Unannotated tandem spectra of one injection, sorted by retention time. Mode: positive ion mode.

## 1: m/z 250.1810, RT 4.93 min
88.9532  5278; 118.0404  6205; 134.9444  5742; 145.0706  7778; 146.9160  7406; 151.0175  6386; 163.9623  5649; 179.0361  5556; 180.9372  5556; 188.9371  5649; 190.9394  5371; 191.9424  9999; 198.9427  6479; 199.9282  6757; 204.9429  7406; 216.9267  7963; 234.9433  5834; 236.8683  5649

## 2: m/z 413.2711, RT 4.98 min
292.9052  4148; 299.9000  4096; 302.8921  4201; 310.9199  4043; 312.8671  3669; 316.8512  5371; 330.8876  3564; 334.8695  3618; 341.3885  3723; 350.8820  6381; 352.8837  5214; 361.3942  3457; 365.8495  3669; 368.8801  7499; 369.8995  3403; 370.8806  9999; 372.9296  4096; 388.9007  4043

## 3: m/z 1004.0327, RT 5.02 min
190.0521  1573; 215.1353  2084; 318.2956  2037; 644.0099  2084; 698.8476  1620; 786.7666  2361; 793.6983  1482; 806.5900  1435; 833.6211  3703; 878.6363  1898; 881.6356  2176; 902.6487  2130; 924.6959  1435; 943.9976  9999; 945.0176  1852; 946.0110  1435; 1000.1978  4443; 1000.2796  1712

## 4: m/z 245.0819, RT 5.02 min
97.9941  7607; 101.9499  7607; 116.9553  9438; 134.9439  6479; 141.9782  6899; 145.0682  7465; 146.1224  7885; 156.9468  9999; 181.9129  6620; 185.9046  6337; 186.9127  7182; 192.9632  7323; 193.0987  7607; 196.9480  6762; 199.9974  7743; 214.9398  8730; 238.8696  8168; 239.9412  8027

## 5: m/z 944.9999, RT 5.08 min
187.1060  2695; 201.1062  4185; 204.0862  2979; 207.1225  3050; 366.1541  4540; 488.2616  3758; 575.7635  2624; 620.1887  2624; 622.0437  2482; 646.2441  5319; 666.3161  2765; 751.9092  2270; 784.6635  3474; 797.6954  3973; 817.1430  4041; 840.3634  3973; 872.2061  4185; 944.9998  9999

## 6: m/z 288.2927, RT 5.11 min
88.0750  3073; 102.0914  4025; 120.1040  9999; 131.0172  2424; 132.9262  2771; 161.9882  2641; 185.9046  3549; 200.9425  2727; 212.9267  6191; 214.2553  6664; 220.9126  3073; 224.9120  5151; 230.9275  2641; 244.9458  2467; 247.8949  2944; 248.9458  3117; 253.9287  3635; 288.2922  8227

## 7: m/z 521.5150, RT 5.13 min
167.0835  6240; 212.0638  6054; 344.8428  6240; 360.3545  6606; 366.8209  7338; 368.9738  6240; 395.9894  5502; 401.9004  5595; 412.4863  5961; 424.4774  6972; 425.8095  5869; 425.9163  7245; 443.1405  5502; 451.4944  6513; 456.8297  7612; 480.4910  6147; 498.4977  9999; 499.0063  6327

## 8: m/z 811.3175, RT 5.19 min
159.0934  2169; 199.1775  1240; 226.1554  1240; 227.1051  1719; 253.0700  1775; 262.1220  1380; 340.1725  1324; 414.2303  1352; 424.1233  1831; 425.1413  9999; 426.1503  5434; 427.1389  1493; 552.3068  1267; 612.2496  1465; 636.0146  1267; 636.6271  1971; 710.7513  1465; 714.7362  1380

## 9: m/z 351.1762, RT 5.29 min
127.0370  9999; 128.0409  2590; 141.0157  2561; 176.0888  3112; 179.0661  1721; 183.0655  1527; 190.1308  1496; 191.1237  1647; 203.0954  3008; 214.9183  1647; 274.1242  2051; 291.9098  1647; 300.9072  1616; 308.1373  7138; 337.1650  1512; 338.1650  2815; 342.1673  2754; 344.1488  2561

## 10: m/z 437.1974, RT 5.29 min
109.9918  1811; 118.9807  1742; 222.9821  2439; 235.0737  1881; 254.0492  1777; 259.1051  1672; 265.8860  1916; 302.8783  1916; 304.8140  1638; 330.8441  1986; 357.8729  2125; 360.8642  1638; 365.8808  1881; 378.8563  3310; 378.9609  1811; 403.2860  1950; 414.8502  1881; 437.1988  9999

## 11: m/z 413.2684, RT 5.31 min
118.9286  2783; 230.9240  2522; 256.8867  2739; 264.8971  3086; 289.0503  2827; 292.9122  3608; 305.8956  2783; 310.9183  3261; 314.8600  3608; 325.8531  3479; 334.8636  5258; 335.8731  2827; 350.8902  4043; 360.8647  2739; 370.8850  9999; 373.8756  2522; 390.8931  2566; 391.8853  2651

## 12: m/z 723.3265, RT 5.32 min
135.0086  3117; 136.0884  2365; 184.0721  2903; 228.1320  2527; 494.2828  2956; 533.8026  3547; 546.8574  2258; 552.7560  2312; 554.7885  5161; 570.7507  3440; 574.9281  2365; 580.7502  3332; 602.7676  2580; 616.7687  2903; 638.6976  4624; 664.7758  2204; 697.3647  2365; 723.3262  9999

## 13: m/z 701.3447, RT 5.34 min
283.1594  2346; 407.8551  2578; 419.8307  2153; 423.2221  2192; 442.3239  1808; 459.8222  2614; 512.8337  2230; 520.8329  1615; 528.2076  1846; 568.5847  2500; 574.7706  1692; 574.8136  1769; 577.1301  1808; 588.0052  2076; 616.7390  1808; 644.0117  1999; 683.3253  2269; 701.3521  9999

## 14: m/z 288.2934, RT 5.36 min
88.0769  2715; 102.0925  2510; 106.0843  4526; 107.0848  2304; 143.0473  2593; 178.9536  2428; 179.8973  2593; 188.9097  2386; 205.8728  3127; 216.9241  2304; 222.9316  2593; 223.9162  2676; 237.9416  3332; 256.9345  2634; 268.9028  3252; 270.2805  3950; 271.2822  4116; 288.2914  9999

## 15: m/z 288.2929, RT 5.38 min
106.0870  6137; 124.9899  2240; 185.9019  2317; 190.9201  2433; 192.9135  2510; 193.0462  2355; 217.9262  2278; 218.9292  2624; 219.9257  2317; 220.9458  2240; 235.8922  2278; 236.9510  2355; 238.9267  2278; 250.9091  2278; 264.9133  2278; 270.2804  6987; 284.9270  3088; 288.2914  9999

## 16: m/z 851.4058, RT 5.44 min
229.1552  2566; 342.1796  1660; 347.1602  1925; 437.2001  9999; 438.2059  2075; 439.2069  2605; 477.2772  2189; 504.3688  2151; 542.3152  2414; 642.7529  1736; 669.6852  1774; 678.4070  1999; 700.7219  1925; 715.2205  2905; 736.2744  2226; 764.1886  1736; 807.9905  1925; 811.3051  1698

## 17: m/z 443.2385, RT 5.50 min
128.9840  586; 206.0413  712; 234.9303  608; 255.1225  539; 266.0353  528; 268.8702  494; 295.2071  792; 308.9384  539; 330.9129  517; 331.1374  2296; 343.8493  1010; 351.8258  632; 360.8685  620; 368.8247  539; 395.8310  643; 399.1641  930; 400.1852  781; 443.2375  9999

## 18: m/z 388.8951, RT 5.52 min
101.0651  605; 109.1106  605; 148.1227  596; 175.0177  9999; 176.0210  2334; 227.0478  2556; 231.0812  3332; 267.9246  615; 275.0720  2420; 286.8932  596; 312.9122  740; 320.9178  615; 327.8969  817; 331.1349  2239; 332.1402  1335; 334.8766  691; 336.8733  615; 338.8576  596

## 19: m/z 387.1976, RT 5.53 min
101.0596  519; 131.0012  443; 175.0175  9999; 176.0218  1049; 227.0479  594; 231.0822  1410; 275.0692  2359; 292.9512  437; 299.9103  437; 301.8504  344; 313.9256  396; 316.8663  344; 329.9181  390; 331.1338  1888; 331.1797  373; 332.1333  612; 361.1067  355; 370.8839  355

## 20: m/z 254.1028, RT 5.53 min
128.0027  3549; 147.1169  7948; 148.1284  3200; 164.9398  4050; 167.0681  3449; 169.0495  3401; 170.9369  3650; 194.9116  3601; 203.9281  3701; 212.9676  8900; 213.9285  3300; 230.9422  3650; 230.9803  5400; 234.9446  4050; 235.9442  3750; 236.9891  9999; 239.9474  3650; 248.9891  4450

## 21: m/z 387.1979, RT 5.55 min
128.0612  2190; 154.9486  2190; 175.0181  9999; 176.0238  2479; 186.9209  2314; 222.8543  2644; 232.9274  2273; 233.1188  2190; 260.9151  2356; 269.9187  2356; 294.8345  3222; 306.8989  2314; 311.0022  2727; 316.8500  2438; 326.9209  2356; 339.8569  2685; 370.8893  4628; 381.1180  2314

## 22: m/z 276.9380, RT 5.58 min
99.9896  8603; 107.0858  6899; 119.0853  5117; 123.0395  4960; 127.0363  5502; 135.0835  9301; 156.0456  5659; 170.0732  6742; 178.0602  5580; 180.9439  7284; 181.9076  5346; 188.9710  5039; 191.9720  5346; 212.9466  9999; 216.9447  8446; 230.9287  5117; 230.9707  5195; 247.9419  5580

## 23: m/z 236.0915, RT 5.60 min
98.9749  6493; 107.0878  4775; 110.9788  5746; 112.9926  7016; 121.0301  4477; 124.0371  4851; 135.0821  9999; 158.9277  4401; 161.1029  5297; 165.0779  4328; 177.9035  6269; 187.9508  5073; 191.9472  5151; 193.9376  4775; 200.9477  9848; 205.0284  4702; 210.9697  4775; 218.9365  4626

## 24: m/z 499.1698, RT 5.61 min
98.9779  5131; 119.0841  3354; 124.9931  7987; 185.0145  8959; 203.0229  4665; 217.0604  3791; 229.0594  3623; 233.0529  4228; 251.0602  3623; 259.0639  4865; 277.0817  9394; 340.9070  2785; 365.0950  5703; 437.1976  9999; 438.1985  3825; 453.1606  4428; 471.1740  3054; 499.1735  4262

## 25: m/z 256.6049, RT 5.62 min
107.0849  6410; 109.1044  6581; 118.0966  5639; 124.9921  5556; 135.0793  6581; 143.0054  6323; 149.0564  6069; 154.0556  6410; 156.0430  9145; 160.0437  5468; 192.9467  6152; 204.0663  5556; 204.9330  5810; 216.9317  8031; 222.9197  6493; 234.9435  8886; 236.9504  6664; 252.9554  9999

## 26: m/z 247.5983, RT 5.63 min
91.0586  1924; 98.9765  4460; 107.0869  4665; 110.9744  4255; 121.0454  2157; 129.0722  2419; 132.0443  3208; 133.0433  2885; 135.0807  9999; 136.9915  2157; 151.0665  2186; 156.0530  2186; 180.9452  1982; 184.9334  2127; 184.9524  3061; 191.9500  2157; 195.8993  2683; 227.0571  2186

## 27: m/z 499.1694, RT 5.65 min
232.9366  1448; 233.0457  1632; 265.0786  2644; 269.0725  1426; 295.0840  1494; 301.0874  1426; 305.3806  1448; 361.8408  1517; 365.0907  2184; 387.8496  1471; 393.9722  1426; 398.8659  1379; 437.2000  9999; 438.1930  1678; 439.2009  1379; 453.1656  2046; 455.2374  1379; 471.2096  1426

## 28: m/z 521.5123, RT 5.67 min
136.0791  4145; 184.0775  7695; 247.9451  4013; 279.1050  4145; 342.0471  4538; 372.9142  4670; 393.0247  4145; 410.9598  4343; 422.8578  5590; 424.4792  4538; 426.8410  3947; 437.1877  5458; 442.4910  5131; 451.4991  9999; 459.9843  4868; 480.4908  4406; 507.3634  4934; 508.4847  4277

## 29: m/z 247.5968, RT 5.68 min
98.9776  5043; 107.0868  6957; 108.0923  1913; 110.9781  3884; 112.9905  1883; 115.0390  2115; 123.0362  1855; 127.0430  2231; 133.0422  1883; 135.0410  2145; 135.0805  9999; 141.0147  1999; 156.0456  3623; 169.0536  2231; 172.1507  2115; 182.9360  1826; 198.9641  3535; 233.0503  2842

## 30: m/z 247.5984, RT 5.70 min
98.9777  5580; 107.0864  6918; 135.0818  4834; 136.0837  5751; 146.9198  4751; 156.0480  7914; 173.9321  5248; 178.0562  5580; 179.9160  5414; 182.9344  5668; 188.9289  5000; 191.9460  5082; 198.9613  9999; 200.9434  8583; 211.9218  5248; 212.9254  4751; 213.9256  5668; 227.0931  4834

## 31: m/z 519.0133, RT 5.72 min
184.0762  9999; 271.1266  2353; 362.1588  2824; 366.3141  3098; 395.1661  2274; 395.4866  2470; 401.8166  2353; 413.1454  2353; 424.4841  2274; 425.8670  2392; 433.4700  2157; 451.4858  3176; 451.5013  2157; 452.0083  2235; 472.8181  2196; 486.8905  2313; 498.4999  3686; 500.2029  2666

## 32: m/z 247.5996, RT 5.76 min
100.9916  2666; 107.0871  9374; 112.9735  3042; 135.0821  9999; 136.0846  5668; 140.9887  2959; 147.0380  4416; 149.0552  2666; 154.0482  2876; 169.0547  2876; 173.9624  2959; 177.0062  2876; 182.9393  2707; 191.0246  3125; 191.9495  2624; 200.9505  6415; 211.1345  3249; 222.9411  2666

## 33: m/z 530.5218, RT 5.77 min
103.0257  3872; 119.0849  9999; 133.0616  3613; 267.0100  4387; 334.1356  3225; 336.2307  5615; 372.9334  3354; 397.8530  3484; 419.7614  3420; 424.1889  4775; 432.2650  3676; 442.4997  3420; 451.9990  3291; 461.8815  3484; 469.1252  5937; 473.8356  3484; 508.1751  3420; 528.2991  3161

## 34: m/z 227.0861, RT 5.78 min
98.9717  3938; 107.0868  7685; 108.0923  4563; 111.0211  4250; 128.9682  3999; 134.9947  3999; 135.0800  9999; 143.9959  4438; 149.0625  4126; 160.0462  4499; 162.9395  4187; 167.9206  4751; 169.0506  3938; 175.9525  3938; 182.9371  4126; 185.1158  4311; 191.9444  6747; 200.9453  7997

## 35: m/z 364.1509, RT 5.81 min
135.0835  1723; 136.9223  9999; 143.9414  1723; 154.9308  7597; 190.9669  1892; 193.0213  1977; 257.8796  1582; 269.9318  1977; 291.8758  1949; 295.8708  1836; 299.9069  1554; 300.8865  1723; 304.2063  1864; 305.8643  1526; 306.1184  1666; 308.9069  1752; 323.1356  2147; 329.9036  1610

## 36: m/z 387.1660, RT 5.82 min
136.9219  9999; 138.9168  799; 154.9331  3869; 161.9722  639; 172.9445  1911; 173.9598  486; 174.9376  619; 190.9557  841; 196.8726  514; 201.9820  459; 243.1686  577; 254.8746  486; 261.1727  577; 326.8766  466; 336.0738  521; 341.1357  973; 344.1668  619; 359.1392  472

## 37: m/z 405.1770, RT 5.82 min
97.9893  7182; 113.9630  9999; 116.0030  7885; 136.9220  9154; 154.9309  9647; 172.9397  7533; 184.0748  4719; 195.9633  4577; 203.0753  5424; 238.0828  4929; 239.1188  6479; 242.1350  5141; 311.8873  5493; 318.8746  4577; 328.9319  5068; 341.1301  8661; 358.8336  4365; 374.7882  4296

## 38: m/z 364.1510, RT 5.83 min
136.9235  9999; 138.9168  2580; 141.0005  2350; 154.9339  6269; 172.9474  4470; 190.9573  2350; 204.9315  2949; 243.1611  3178; 260.9215  2673; 261.1755  2766; 293.8648  5024; 293.9110  2304; 328.4052  2627; 328.7804  2304; 336.8660  2810; 336.9171  2810; 338.9127  2489; 341.1238  2489

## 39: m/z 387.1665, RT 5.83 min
136.9223  9999; 138.9194  1505; 148.1308  1003; 154.9329  7704; 172.9411  4514; 174.9797  973; 182.9371  927; 243.1580  1094; 261.1820  927; 272.8325  973; 298.9069  942; 305.1118  1185; 306.1158  912; 307.1430  1125; 323.1259  1033; 328.8814  912; 341.1359  1701; 385.3062  958

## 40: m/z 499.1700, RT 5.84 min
119.0849  5903; 127.0026  5000; 191.0356  5165; 202.9704  6801; 210.0515  5493; 215.0384  5165; 231.0201  7460; 251.0613  8276; 269.0721  9262; 279.2247  5576; 289.0793  5000; 305.1150  9096; 308.9209  6884; 319.0925  7211; 337.1023  9018; 356.1356  6064; 437.2047  9999; 437.3237  5493

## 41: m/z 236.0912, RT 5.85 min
98.9760  4084; 105.0292  3537; 107.0877  9999; 125.9730  3720; 131.0103  3901; 135.0827  8354; 143.0021  3659; 155.9163  3598; 162.9369  4267; 163.0258  4023; 163.0614  3962; 179.9694  5000; 181.0657  3598; 192.9135  4267; 192.9475  4145; 200.9440  4267; 202.8967  3720; 231.9534  4633

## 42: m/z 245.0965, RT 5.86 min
91.0527  2481; 98.9785  1804; 105.0733  3183; 107.0870  5537; 110.9776  2481; 111.0232  3684; 132.0383  1804; 135.0801  9999; 136.9930  1680; 140.9903  3183; 149.0357  1730; 155.0041  3808; 156.0449  3735; 181.0737  1704; 194.9089  1830; 203.0271  1830; 211.0796  1730; 236.0818  1780

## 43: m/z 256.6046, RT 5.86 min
107.0856  5512; 123.0375  3156; 135.0809  9999; 138.0339  3066; 149.0357  3466; 151.0567  4355; 152.9829  2932; 156.0456  3423; 167.0063  2844; 178.0625  5375; 185.0130  6845; 191.0356  4089; 199.1101  2932; 221.9313  3200; 222.9286  3244; 234.9404  5419; 236.9591  3288; 248.9269  3022

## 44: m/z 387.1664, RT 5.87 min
124.9921  3530; 136.9227  8822; 152.9549  3725; 154.9337  9999; 172.9443  7402; 184.0748  3039; 185.0130  2990; 190.9574  2942; 202.9619  3579; 203.0413  3186; 206.9020  2942; 274.8852  3332; 308.9454  3235; 311.9646  2990; 312.9355  3332; 342.1612  3283; 343.1498  2990; 372.3341  3137

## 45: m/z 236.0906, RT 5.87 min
97.9928  5322; 105.0305  5898; 110.9759  9062; 135.0815  9135; 138.0386  4604; 143.9963  4531; 155.0056  4675; 155.9213  4675; 173.0187  4460; 173.9388  5756; 184.9399  4460; 191.9417  6762; 192.9384  4604; 200.9242  5468; 200.9482  9999; 209.9491  4675; 211.9537  4604; 216.9490  5683

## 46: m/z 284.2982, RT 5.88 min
98.9757  3366; 108.0882  2763; 124.0061  3215; 131.0035  3315; 137.1002  2663; 148.1187  2612; 180.9573  2563; 192.8803  2964; 196.9224  2863; 210.8685  2612; 214.9223  3466; 215.8891  3066; 230.9361  9999; 233.9156  4272; 242.9243  2964; 258.9108  4121; 261.9062  2712; 269.9253  2763

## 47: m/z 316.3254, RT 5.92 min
89.0809  1599; 94.0780  1726; 102.0947  1548; 106.0860  2817; 111.0127  1599; 124.9988  1498; 136.9314  1599; 139.0224  1498; 154.9437  1548; 175.8944  1700; 210.9581  1548; 211.1114  2132; 230.9543  1548; 240.9442  2182; 296.9129  2005; 298.3150  2436; 299.3166  2055; 316.3271  9999

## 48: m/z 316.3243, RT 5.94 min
135.0340  4267; 162.9623  3867; 170.9672  4267; 176.9439  3999; 184.0771  4267; 212.9487  3933; 221.9432  4865; 231.8898  4934; 256.0898  5200; 260.9119  3601; 261.0598  4199; 270.2818  3867; 272.2846  3601; 291.1724  3933; 298.3119  9999; 301.9058  3733; 310.0237  3867; 316.3246  8798

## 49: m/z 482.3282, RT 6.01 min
104.1091  4184; 107.0829  2771; 120.0904  3315; 135.0017  2717; 184.0753  9999; 216.9842  3859; 284.8900  2663; 295.2003  2881; 311.2589  3205; 337.4031  2771; 356.2107  4130; 360.8587  3205; 378.8524  2771; 388.8575  3044; 390.8538  3205; 439.1986  2771; 464.3827  3044; 473.9005  2827

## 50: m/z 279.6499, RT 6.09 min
69.0317  1219; 104.1064  4416; 112.9914  2085; 136.9371  1272; 152.9632  1219; 154.0186  1219; 158.0415  1236; 165.0855  1272; 184.0755  9999; 185.0764  1555; 192.9590  2367; 195.0033  1255; 198.9705  1449; 210.9726  1466; 213.9605  1272; 228.9832  1413; 230.9301  1307; 259.9580  1908

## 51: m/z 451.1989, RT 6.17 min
155.0106  2600; 210.9697  2400; 282.2826  3200; 292.9171  2280; 300.8900  2159; 313.2775  8881; 320.8679  2240; 321.2245  2440; 323.2240  3440; 336.9098  2561; 362.8689  2839; 370.1637  3200; 377.1537  2320; 387.1598  5639; 404.1858  2480; 405.1625  9999; 418.3517  2680; 423.1725  2440

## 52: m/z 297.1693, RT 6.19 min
123.0483  4138; 186.9318  4345; 195.9410  4550; 204.9201  3999; 207.0738  4274; 214.9221  9999; 216.8992  4138; 216.9255  3999; 219.0883  4138; 226.9192  4345; 231.9383  4758; 232.9358  7446; 236.9342  4206; 240.0977  3930; 241.0029  4069; 243.9345  5585; 250.9340  4965; 252.9054  3999

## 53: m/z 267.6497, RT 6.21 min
98.9827  5302; 112.9938  3476; 115.0775  3537; 124.9983  3598; 136.9333  9999; 149.0357  4084; 158.1059  3598; 162.9538  3720; 184.0748  5854; 188.9344  3415; 194.9756  3598; 202.9137  3476; 209.0777  4572; 209.9505  3415; 221.9283  4145; 229.0558  3537; 240.0418  7377; 243.9190  4084

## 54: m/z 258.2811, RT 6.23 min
124.9765  2964; 125.0010  1687; 136.9316  1662; 154.9437  2265; 158.9679  1542; 181.9478  1759; 193.9459  1445; 198.9233  4506; 199.9282  1422; 200.9271  4626; 234.9440  2337; 234.9761  1494; 236.9502  9999; 238.9096  1711; 242.0824  1398; 248.9395  1398; 252.9515  2361; 254.9551  2145

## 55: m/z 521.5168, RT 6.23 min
135.0063  2905; 146.9849  3054; 184.0757  5268; 251.1361  3645; 268.1560  3152; 290.9041  2759; 339.2955  6894; 378.8485  2807; 395.4827  6108; 408.0601  3398; 433.1675  2807; 456.8330  2807; 459.2579  7192; 488.9038  3203; 498.4907  9999; 498.5440  4235; 507.5001  3054; 519.3309  4235

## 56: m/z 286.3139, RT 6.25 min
104.1085  9999; 112.9925  7631; 118.9213  5366; 125.0016  2778; 136.9312  5668; 162.9504  5205; 166.0673  4087; 172.9543  2397; 180.9597  5668; 184.0754  5829; 192.9624  2751; 198.9150  2671; 198.9692  2724; 200.9312  1771; 210.9726  2807; 215.8920  1853; 238.9317  1826; 261.9249  1935

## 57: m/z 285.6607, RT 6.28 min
104.1077  3708; 112.9928  4902; 121.0202  2214; 130.0262  1247; 131.0018  1651; 139.0328  1177; 180.9588  1442; 184.0764  9999; 192.9593  2003; 196.9564  1213; 208.0085  1582; 210.9682  2478; 228.9834  1670; 240.0305  2074; 258.0409  1617; 262.9411  1283; 263.7549  1283; 268.3070  1758

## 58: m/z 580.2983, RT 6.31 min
104.1085  9999; 140.1393  2988; 301.0971  3161; 377.9117  4253; 395.3441  4655; 405.0585  3217; 419.1866  2873; 430.8552  3161; 449.2000  3217; 460.8000  3794; 473.0691  3047; 473.1730  2932; 475.2181  3103; 478.2702  3161; 498.4818  3850; 500.8574  4541; 508.8348  3332; 534.3005  5346

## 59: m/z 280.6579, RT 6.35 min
104.1092  1520; 118.9221  1970; 121.0301  1712; 130.0304  1991; 136.9315  9999; 154.9431  3147; 162.9464  2098; 165.9253  1670; 168.9202  1520; 172.9524  3811; 180.9613  2783; 184.0758  2291; 192.9597  2761; 210.9718  2419; 216.9490  1627; 228.9793  2077; 242.9067  2934; 255.1480  1564

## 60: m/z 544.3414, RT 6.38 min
86.0952  1875; 104.1056  6108; 146.9826  3635; 195.0061  1817; 339.2932  3466; 340.8629  1733; 345.2273  1704; 348.9907  1789; 373.3717  1817; 386.9839  2074; 395.4863  3010; 417.2290  1789; 436.5000  2074; 451.4947  5566; 485.2689  9999; 486.2647  3125; 499.0329  1817; 544.3336  2016

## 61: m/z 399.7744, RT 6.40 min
184.0694  3181; 290.8940  3232; 296.0592  3383; 298.0555  3029; 299.9896  3232; 301.9127  2981; 309.1476  3181; 318.9066  3535; 329.8783  3435; 335.3700  3535; 337.0413  2981; 339.2273  9999; 341.1716  3132; 347.9059  3232; 352.1432  3435; 362.3861  3132; 367.2632  3081; 397.2973  7729

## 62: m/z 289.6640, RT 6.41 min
101.9499  4050; 104.1055  3986; 109.1026  3435; 112.9925  9999; 124.9997  4050; 162.9456  6869; 167.0501  3620; 180.9640  5400; 183.0933  3374; 184.0752  4602; 196.9379  3435; 230.9329  3557; 244.9489  3435; 245.8873  3742; 253.9541  3496; 256.0052  3557; 257.2760  4172; 260.1249  4050

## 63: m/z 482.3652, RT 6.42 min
97.1076  549; 104.1080  9999; 105.1138  455; 109.1036  491; 125.0022  1494; 184.0757  3083; 239.2419  873; 247.0621  426; 313.2755  1639; 314.2846  1083; 336.8513  513; 339.2966  671; 340.3034  664; 346.0375  433; 387.9006  433; 400.9912  448; 431.0370  477; 482.3651  1249

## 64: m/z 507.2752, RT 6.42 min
104.1072  3940; 105.1137  2590; 146.9874  3977; 176.9956  3833; 184.0739  3906; 195.0023  9999; 269.0447  3466; 313.2778  8246; 341.2305  2481; 373.2487  2553; 382.8762  2372; 389.8511  2737; 439.8244  2445; 445.2744  6567; 446.2743  3977; 447.2770  2737; 458.8412  3103; 507.2716  6240

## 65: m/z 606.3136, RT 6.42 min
104.1079  9999; 105.1118  2588; 240.0306  2741; 296.0547  3398; 377.1808  1853; 446.2061  2008; 451.2504  2008; 463.2212  2162; 474.0739  2278; 478.3256  2317; 504.2789  4902; 505.2827  2085; 508.7585  1969; 509.2659  2162; 523.2656  2201; 560.3065  6059; 561.2952  2817; 567.4605  2085

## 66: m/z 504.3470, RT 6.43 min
104.1075  3686; 146.9825  2115; 195.0045  2558; 269.0464  1024; 313.2769  1604; 324.8744  1041; 350.9864  1229; 380.0736  1143; 390.8580  1109; 414.8522  1177; 415.2379  1246; 434.1995  1109; 441.2405  1194; 445.2717  9999; 446.2684  2269; 446.3647  1041; 459.2560  1348; 482.3909  1246

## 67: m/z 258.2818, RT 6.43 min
134.9439  2376; 136.9347  2336; 143.0021  2458; 152.9509  2458; 154.9412  2868; 158.9285  4262; 162.9485  4262; 168.9047  3361; 180.9576  2336; 183.8858  2910; 184.0736  3974; 198.9219  4672; 200.9296  5820; 200.9516  2663; 218.9420  4753; 234.9404  3606; 235.9590  2622; 236.9475  9999

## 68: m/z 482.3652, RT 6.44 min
104.1071  9999; 105.1108  929; 124.9986  1617; 181.0276  912; 184.0746  7880; 185.0895  1033; 240.9133  1067; 247.0590  1016; 313.2749  2634; 314.2748  1239; 324.9448  1188; 399.9796  981; 433.2057  1016; 441.8594  1222; 449.1877  1016; 464.3570  1343; 480.3520  5268; 482.3672  2685

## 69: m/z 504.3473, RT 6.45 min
104.1062  9999; 106.1171  4038; 146.9808  5771; 195.0046  3974; 321.8526  3974; 327.8788  4550; 338.8963  4870; 352.8793  4038; 388.8379  3781; 412.3327  3654; 412.8138  4487; 437.8816  3589; 441.3450  4038; 443.2551  5703; 444.2640  3974; 445.2797  8588; 451.2166  3718; 502.3372  5512

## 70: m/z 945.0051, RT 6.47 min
265.2827  6091; 289.0876  5057; 461.3000  6319; 482.3647  3791; 738.9608  4942; 756.5551  5057; 764.4803  4137; 789.6442  3448; 814.6531  4711; 817.4275  7239; 837.5100  4597; 838.2359  3563; 838.6912  3791; 858.5826  5285; 909.0159  3908; 927.0273  5862; 941.2120  2643; 944.9921  9999

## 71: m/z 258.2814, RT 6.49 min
124.0859  2084; 136.9348  1958; 158.9277  3208; 172.9559  2333; 176.9095  1958; 184.0829  1833; 191.9445  2749; 198.9236  6249; 200.9286  9999; 216.9319  1833; 218.9426  9418; 223.1842  1916; 234.9468  2500; 235.9411  2208; 236.9516  8500; 246.8714  1999; 248.9458  2876; 252.9498  3750

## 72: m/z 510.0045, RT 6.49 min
104.1032  2492; 161.9831  1603; 184.0749  4956; 231.1418  1514; 233.0976  1514; 327.2989  1543; 334.0447  1810; 335.3117  1483; 339.2917  9999; 362.8788  1514; 370.8830  1603; 400.4614  2167; 409.8148  1572; 421.7617  1632; 423.0747  1721; 424.8368  1483; 507.2676  2463; 508.2836  3620

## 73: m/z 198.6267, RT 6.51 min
97.1056  1518; 110.9771  1625; 122.9524  1772; 128.0319  1857; 133.1066  1688; 138.9551  3691; 140.9598  4240; 156.9629  5356; 157.9597  1857; 158.9712  4936; 167.0707  1772; 174.9749  5126; 175.9724  2510; 176.9818  9999; 178.1106  1518; 179.9881  1434; 184.9642  1772; 194.9927  2193

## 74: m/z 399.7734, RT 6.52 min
104.1073  2773; 144.1061  3020; 240.2465  3117; 296.1996  2920; 305.6694  3564; 320.1197  2920; 320.8714  3664; 321.2246  3515; 332.1595  2920; 338.9000  2822; 339.2231  3217; 340.2282  3911; 341.1202  3020; 341.2693  9999; 341.6534  3762; 355.2209  5493; 367.2708  2871; 389.8668  3911

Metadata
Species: Homo sapiens
Mass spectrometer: maXis
Material: sputum
Extract: ethyl acetate then methanol
Method: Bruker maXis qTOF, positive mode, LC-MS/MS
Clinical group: cystic fibrosis
Study: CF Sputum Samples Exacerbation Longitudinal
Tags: cystic fibrosis, sputum
